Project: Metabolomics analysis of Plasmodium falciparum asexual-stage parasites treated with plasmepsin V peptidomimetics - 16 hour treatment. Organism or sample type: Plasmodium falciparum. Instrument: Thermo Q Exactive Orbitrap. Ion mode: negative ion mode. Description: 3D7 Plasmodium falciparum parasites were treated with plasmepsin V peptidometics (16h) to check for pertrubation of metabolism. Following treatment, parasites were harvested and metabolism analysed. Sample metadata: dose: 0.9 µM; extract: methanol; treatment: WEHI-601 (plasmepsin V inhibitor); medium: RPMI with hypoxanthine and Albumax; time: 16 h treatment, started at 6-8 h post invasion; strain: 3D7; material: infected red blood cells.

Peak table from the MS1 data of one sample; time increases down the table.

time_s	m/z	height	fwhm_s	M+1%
4	730.787	5.4e4	9	-
6	652.816	6.1e4	4	-
8	727.782	5.3e4	11	-
8	917.728	4.6e4	15	-
11	898.710	5.1e4	10	-
11	919.699	4.7e4	19	-
12	732.428	5.8e4	16	-
14	1071.978	4.5e4	10	-
16	702.794	8.5e4	5	-
16	772.748	5.2e4	9	-
17	1160.634	4.9e4	10	-
19	504.860	7.0e4	5	-
19	984.176	4.7e4	6	-
20	420.877	6.5e4	11	-
21	94.981	1.1e5	7	-
21	1142.620	8.1e4	9	-
21	1120.632	5.9e4	26	-
23	652.790	7.2e4	35	-
23	100.975	4.8e4	11	-
23	655.291	4.7e4	12	-
24	700.484	5.0e4	11	-
24	188.969	4.9e4	19	-
25	683.819	4.8e4	4	-
25	228.970	4.7e4	27	-
25	768.088	4.6e4	8	-
26	811.762	1.0e5	12	-
28	683.773	5.8e4	6	-
28	931.195	4.9e4	4	-
29	789.784	5.8e4	8	-
29	979.347	5.5e4	20	-
29	754.420	5.0e4	7	-
29	188.906	4.9e4	12	-
31	548.826	6.1e4	9	-
31	992.693	5.3e4	5	-
31	746.756	5.0e4	12	-
32	739.763	7.0e4	17	-
32	297.153	5.6e4	5	-
33	878.711	5.6e4	16	-
35	825.062	5.1e4	13	-
35	122.958	4.6e4	8	-
36	420.878	6.4e4	18	-
37	100.979	6.0e4	29	-
37	1085.309	5.2e4	12	-
37	325.904	5.1e4	9	-
37	767.750	4.8e4	27	-
39	904.768	4.8e4	9	-
40	235.170	5.6e4	9	-
42	488.309	5.1e4	7	-
43	719.096	6.3e4	5	-
43	893.772	4.9e4	5	-
43	569.266	4.6e4	12	-
44	878.212	7.3e4	9	-
44	898.211	6.0e4	19	-
44	842.765	5.0e4	5	-
44	792.746	5.5e4	7	-
45	772.247	1.2e5	10	-
46	862.773	4.8e4	5	-
48	966.015	8.8e4	12	-
48	822.755	8.3e4	11	-
48	652.813	5.8e4	6	-
49	944.026	5.8e4	6	-
49	1160.633	4.6e4	14	-
50	504.859	7.4e4	9	-
50	1120.632	6.4e4	9	-
50	1107.301	5.0e4	10	-
51	1037.658	6.5e4	25	-
51	100.998	5.8e4	3	-
52	855.729	1.0e5	23	-
52	1049.986	7.0e4	13	-
52	948.728	5.1e4	12	-
52	100.993	4.8e4	16	-
52	875.743	4.5e4	9	-
53	188.957	8.3e4	38	-
53	683.820	6.6e4	23	-
54	979.348	6.5e4	4	-
54	845.731	6.4e4	5	-
54	702.793	6.3e4	16	-
55	1071.978	7.5e4	12	-
55	652.816	6.7e4	9	-
55	959.717	5.1e4	5	-
55	154.087	4.8e4	10	-
56	944.024	7.6e4	7	-
56	860.384	4.7e4	11	-
57	966.014	1.0e5	19	-
57	939.706	6.5e4	22	-
57	919.700	5.7e4	9	-
57	633.798	5.2e4	8	-
57	732.429	5.1e4	20	-
58	833.744	1.1e5	30	-
58	188.954	6.1e4	8	-
58	820.781	6.0e4	6	-
58	115.076	5.7e4	39	-
58	122.977	5.4e4	21	-
58	672.826	4.6e4	8	-
59	1037.158	8.3e4	6	-
59	188.967	6.6e4	9	-
60	747.790	9.5e4	5	-
60	256.236	8.2e4	10	-
61	789.407	1.9e5	10	-
61	895.370	9.3e4	31	-
61	730.785	7.3e4	10	-
61	853.757	6.2e4	31	-
62	886.729	1.2e5	9	-
62	1015.676	5.1e4	10	-
62	122.958	4.6e4	16	-
63	705.799	8.9e4	12	-
63	739.763	7.6e4	10	-
63	972.685	5.9e4	31	-
63	817.398	5.1e4	10	-
63	752.773	4.9e4	4	-
64	809.790	5.2e4	6	-
64	100.972	5.1e4	13	-
64	122.950	4.5e4	12	-
65	100.979	6.4e4	17	-
65	951.192	5.3e4	6	-
65	825.062	4.7e4	14	-
66	100.993	5.1e4	8	-
68	228.894	7.5e4	5	-
68	724.776	7.3e4	13	-
68	652.814	6.3e4	9	-
68	683.773	5.9e4	8	-
68	188.954	5.2e4	7	-
68	838.396	5.1e4	13	-
68	961.693	4.8e4	7	-
69	526.832	2.2e5	175	-
69	633.299	6.2e4	6	-
69	682.127	5.2e4	9	-
70	284.268	6.3e4	15	-
70	984.175	5.3e4	17	-
70	536.315	4.5e4	5	-
71	789.785	6.0e4	9	-
72	710.121	6.2e4	13	-
72	599.835	6.0e4	8	-
72	783.464	5.5e4	8	-
73	1056.652	6.2e4	10	-
74	420.878	6.9e4	11	-
74	878.713	4.8e4	17	-
75	736.798	1.2e5	11	-
75	747.790	8.4e4	20	-
75	119.050	5.5e4	5	-
77	557.842	8.8e4	5	-
77	864.731	8.5e4	19	-
77	101.061	8.4e4	55	-
77	845.230	7.1e4	5	-
77	992.692	6.0e4	13	-
77	811.762	5.7e4	7	-
77	842.765	5.6e4	13	-
77	931.194	4.7e4	9	-
77	188.967	4.5e4	8	-
78	1001.335	7.6e4	11	-
78	754.422	7.2e4	7	-
78	898.209	6.7e4	15	72
78	708.275	4.6e4	7	-
78	928.721	6.5e4	11	-
79	825.228	7.4e4	9	-
79	820.781	6.3e4	19	-
79	524.869	5.7e4	12	-
79	652.820	5.6e4	11	-
79	122.958	5.3e4	8	-
81	727.781	7.6e4	19	-
81	845.731	7.1e4	10	-
81	228.971	5.1e4	14	-
81	789.785	5.0e4	10	-
82	171.139	7.5e4	46	-
82	746.756	6.3e4	14	-
82	207.139	5.1e4	15	-
82	122.977	5.0e4	11	-
82	91.022	4.9e4	11	-
84	652.789	7.6e4	35	-
84	790.075	6.0e4	12	-
84	1071.976	5.4e4	7	-
84	227.166	4.6e4	4	-
85	811.762	6.7e4	10	-
86	825.230	6.9e4	9	-
86	979.345	5.4e4	23	-
86	951.192	5.2e4	7	-
86	100.976	4.7e4	12	-
87	1120.632	7.9e4	12	-
87	730.786	6.1e4	11	-
87	838.397	5.8e4	9	-
87	723.458	5.2e4	7	-
88	972.683	8.1e4	4	-
88	684.111	5.5e4	10	-
88	767.752	5.4e4	6	-
88	1107.297	4.5e4	10	-
89	873.382	9.0e4	15	-
89	1089.636	8.6e4	11	-
89	188.963	5.2e4	15	-
89	981.696	4.5e4	9	-
90	122.983	8.4e4	18	-
90	817.400	6.8e4	5	-
90	188.916	5.4e4	9	-
90	100.979	5.2e4	9	-
90	144.996	5.1e4	9	-
90	122.958	4.9e4	14	-
90	825.061	4.5e4	10	-
91	100.974	7.3e4	13	-
91	732.430	6.4e4	17	-
91	235.170	6.3e4	4	-
91	122.953	6.0e4	14	-
